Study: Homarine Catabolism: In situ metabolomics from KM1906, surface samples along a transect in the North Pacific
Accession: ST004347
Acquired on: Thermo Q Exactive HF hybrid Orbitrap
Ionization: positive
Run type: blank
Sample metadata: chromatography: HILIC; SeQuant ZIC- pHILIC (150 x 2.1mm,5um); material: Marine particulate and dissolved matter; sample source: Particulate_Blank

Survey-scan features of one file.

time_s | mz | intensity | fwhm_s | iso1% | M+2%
699 | 102.034 | 2.3e5 | 31 | - | -
700 | 372.190 | 1.3e6 | 14 | - | -
700 | 92.037 | 6.0e5 | 37 | - | -
704 | 353.056 | 6.2e5 | 28 | - | -
705 | 118.087 | 9.4e5 | 284 | - | -
711 | 75.056 | 2.8e5 | 62 | - | -
712 | 60.058 | 2.3e5 | 10 | - | -
713 | 95.044 | 4.0e5 | 26 | - | -
715 | 104.071 | 7.1e5 | 5 | - | -
716 | 130.050 | 2.8e5 | 13 | - | -
718 | 95.045 | 3.5e5 | 4 | - | -
718 | 176.103 | 2.8e5 | 12 | - | -
718 | 148.060 | 1.5e6 | 13 | 6 | -
720 | 60.058 | 2.3e5 | 6 | - | -
720 | 72.081 | 2.1e5 | 86 | - | -
720 | 84.045 | 2.0e5 | 14 | - | -
723 | 62.061 | 1.1e6 | 58 | - | -
728 | 113.108 | 2.0e5 | 171 | - | -
730 | 318.112 | 3.3e5 | 164 | - | -
730 | 207.124 | 2.6e5 | 178 | - | -
738 | 92.037 | 6.2e5 | 238 | - | -
746 | 104.071 | 6.5e5 | 18 | - | -
748 | 95.044 | 4.1e5 | 19 | - | -
749 | 75.056 | 2.7e5 | 22 | - | -
750 | 418.160 | 2.7e5 | 13 | 17 | 16
751 | 372.190 | 1.0e6 | 13 | - | -
761 | 95.044 | 4.0e5 | 18 | - | -
765 | 83.061 | 6.0e5 | 42 | - | -
765 | 102.034 | 2.7e5 | 86 | - | -
768 | 104.071 | 6.0e5 | 40 | - | -
769 | 122.007 | 4.0e5 | 162 | - | -
787 | 95.044 | 4.3e5 | 37 | - | -
802 | 116.002 | 2.4e5 | 8 | - | -
805 | 140.004 | 4.0e5 | 118 | - | -
807 | 104.071 | 5.4e5 | 24 | - | -
808 | 60.045 | 3.3e5 | 149 | - | -
809 | 100.025 | 1.8e6 | 167 | - | -
809 | 118.035 | 2.0e5 | 125 | - | -
810 | 141.001 | 4.0e5 | 180 | - | -
810 | 116.002 | 2.4e5 | 9 | - | -
